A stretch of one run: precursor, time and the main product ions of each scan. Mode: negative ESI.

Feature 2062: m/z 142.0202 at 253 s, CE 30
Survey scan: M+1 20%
60.0172 3
59.0138 100

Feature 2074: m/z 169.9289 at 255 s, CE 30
125.0971 11
84.9512 70
82.9542 74
61.9883 100

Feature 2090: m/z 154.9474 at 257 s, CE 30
154.9474 39
59.0138 100

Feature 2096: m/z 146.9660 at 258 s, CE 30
61.9883 100

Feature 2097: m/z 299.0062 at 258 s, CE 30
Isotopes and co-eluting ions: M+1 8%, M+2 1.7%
297.2430 3
297.1529 4
218.0065 7
217.0029 100
174.9924 24
59.0138 56

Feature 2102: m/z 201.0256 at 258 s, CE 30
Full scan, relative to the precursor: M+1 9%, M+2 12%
201.0254 21
199.1703 3
174.9925 5
159.0152 4
157.0356 8
59.0138 100

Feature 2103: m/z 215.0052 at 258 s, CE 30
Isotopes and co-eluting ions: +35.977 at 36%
174.9924 54
154.9472 17
59.0138 100

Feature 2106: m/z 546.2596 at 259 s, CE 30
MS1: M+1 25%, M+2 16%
154.9473 3
61.9883 100
59.0139 5

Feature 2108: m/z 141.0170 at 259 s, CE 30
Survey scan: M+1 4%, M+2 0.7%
59.0138 100

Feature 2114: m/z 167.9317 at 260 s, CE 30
167.9316 4
150.9887 4
149.0095 6
125.0972 7
84.9512 11
82.9541 100
76.9700 6
61.9883 75

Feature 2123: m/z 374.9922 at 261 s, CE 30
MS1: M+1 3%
314.8734 11
292.8922 6
274.8814 8
226.9868 4
218.0060 6
217.0029 100
174.9924 17
61.9883 17
59.0138 31

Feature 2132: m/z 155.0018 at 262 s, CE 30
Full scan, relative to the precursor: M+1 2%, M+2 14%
59.0138 100

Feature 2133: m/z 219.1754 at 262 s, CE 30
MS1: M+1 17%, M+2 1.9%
219.1753 98
217.0030 19
178.9853 5
175.9958 10
174.9923 35
61.9883 4
60.0171 11
59.0138 100

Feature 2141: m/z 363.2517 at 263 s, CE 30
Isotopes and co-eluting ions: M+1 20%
363.2518 14
292.8915 24
282.2521 22
281.2487 100
274.8810 12
232.9240 4
201.0255 8
112.9854 3
61.9883 5
59.0138 19

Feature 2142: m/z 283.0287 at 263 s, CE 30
281.2487 100
201.0255 4

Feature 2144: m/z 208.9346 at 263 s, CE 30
207.0125 6
172.9579 12
167.0200 9
154.9471 7
127.0011 4
124.9914 100
96.9601 12
61.9883 13
59.0137 4

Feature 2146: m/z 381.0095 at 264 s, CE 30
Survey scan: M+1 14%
283.2556 6
282.2524 10
281.2484 16
218.0062 7
217.0030 100
174.9924 8
61.9883 64
59.0138 20

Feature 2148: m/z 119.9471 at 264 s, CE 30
93.0345 6
61.9883 100
59.0138 22

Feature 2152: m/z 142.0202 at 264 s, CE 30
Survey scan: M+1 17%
60.0171 3
59.0138 100

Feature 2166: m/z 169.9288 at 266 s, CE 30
153.0920 4
127.1126 3
125.0972 13
84.9512 75
82.9542 73
61.9883 100

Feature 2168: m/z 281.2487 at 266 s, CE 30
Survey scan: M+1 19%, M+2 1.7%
281.3130 1
281.2486 100
281.1845 1

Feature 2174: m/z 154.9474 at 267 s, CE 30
154.9473 36
59.0138 100

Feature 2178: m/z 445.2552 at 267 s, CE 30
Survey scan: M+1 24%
364.2557 14
363.2518 42
282.2521 19
281.2487 100
141.0169 32
61.9883 9
59.0138 46

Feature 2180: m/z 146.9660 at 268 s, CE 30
61.9883 100

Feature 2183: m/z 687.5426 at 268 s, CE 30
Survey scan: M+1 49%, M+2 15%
282.2522 18
281.2487 100

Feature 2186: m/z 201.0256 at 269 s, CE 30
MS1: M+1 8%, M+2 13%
201.0255 20
199.1709 3
174.9924 4
159.0151 5
157.0356 7
59.0138 100

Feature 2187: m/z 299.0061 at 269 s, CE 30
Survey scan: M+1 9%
297.2436 4
297.1534 4
218.0063 8
217.0029 100
174.9924 23
59.0138 57

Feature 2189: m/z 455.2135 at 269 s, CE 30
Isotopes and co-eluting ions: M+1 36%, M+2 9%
374.9929 10
282.2521 4
281.2488 18
217.0029 32
173.9576 10
172.9578 100
155.9467 6
154.9473 57
61.9883 9
59.0138 9

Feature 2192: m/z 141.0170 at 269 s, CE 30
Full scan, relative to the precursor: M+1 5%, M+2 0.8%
59.0138 100

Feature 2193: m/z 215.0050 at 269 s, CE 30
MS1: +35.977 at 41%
174.9924 53
154.9473 14
59.0138 100

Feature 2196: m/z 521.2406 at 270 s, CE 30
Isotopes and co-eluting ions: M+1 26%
440.2405 29
439.2382 100
395.2108 3
370.8680 3
282.2522 7
281.2778 3
281.2488 30
217.0029 49
174.9927 9
112.9856 22
68.9958 10
61.9883 17
59.0138 24

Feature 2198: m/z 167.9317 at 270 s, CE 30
167.9318 3
150.9888 3
149.0095 6
125.0971 7
84.9512 9
82.9542 100
76.9700 7
61.9883 73

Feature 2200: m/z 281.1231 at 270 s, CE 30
70.3119 100

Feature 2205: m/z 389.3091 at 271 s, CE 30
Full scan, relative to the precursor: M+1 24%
330.8920 7
288.8831 4
61.9883 3
59.0138 100

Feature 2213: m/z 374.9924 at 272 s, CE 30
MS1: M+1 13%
374.9917 3
314.8734 14
292.8912 7
274.8810 11
226.9870 3
218.0061 8
217.0030 100
174.9925 21
82.9543 4
61.9883 24
59.0138 38

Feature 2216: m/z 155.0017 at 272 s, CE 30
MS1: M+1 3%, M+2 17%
59.0138 100

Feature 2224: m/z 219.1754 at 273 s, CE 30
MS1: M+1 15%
219.1753 85
217.0029 23
178.9854 6
175.9960 11
174.9924 36
61.9883 5
61.0181 3
60.0172 11
59.0138 100

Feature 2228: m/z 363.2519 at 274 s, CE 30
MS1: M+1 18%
363.2521 17
304.9646 3
292.8917 43
282.2520 21
281.2488 100
274.8812 24
232.9245 6
201.0259 11
112.9858 9
61.9883 8
59.0138 23

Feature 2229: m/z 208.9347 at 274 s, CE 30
207.0116 5
172.9574 8
167.0203 7
154.9471 6
127.0012 4
124.9914 100
96.9601 10
61.9883 9
59.0139 5

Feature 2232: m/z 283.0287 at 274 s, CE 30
281.2488 100
201.0254 8
59.0139 5

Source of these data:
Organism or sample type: Homo sapiens
Instrument: Thermo Q Exactive Orbitrap
Sample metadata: clinical group: treatment-resistant depression; material: blood serum; treatment: ayahuasca; chromatography: Reversed phase; ACQUITY UPLC BEH C18 (50 x 2.1 mm, 1.7 µm); sample source: Blood serum
Study: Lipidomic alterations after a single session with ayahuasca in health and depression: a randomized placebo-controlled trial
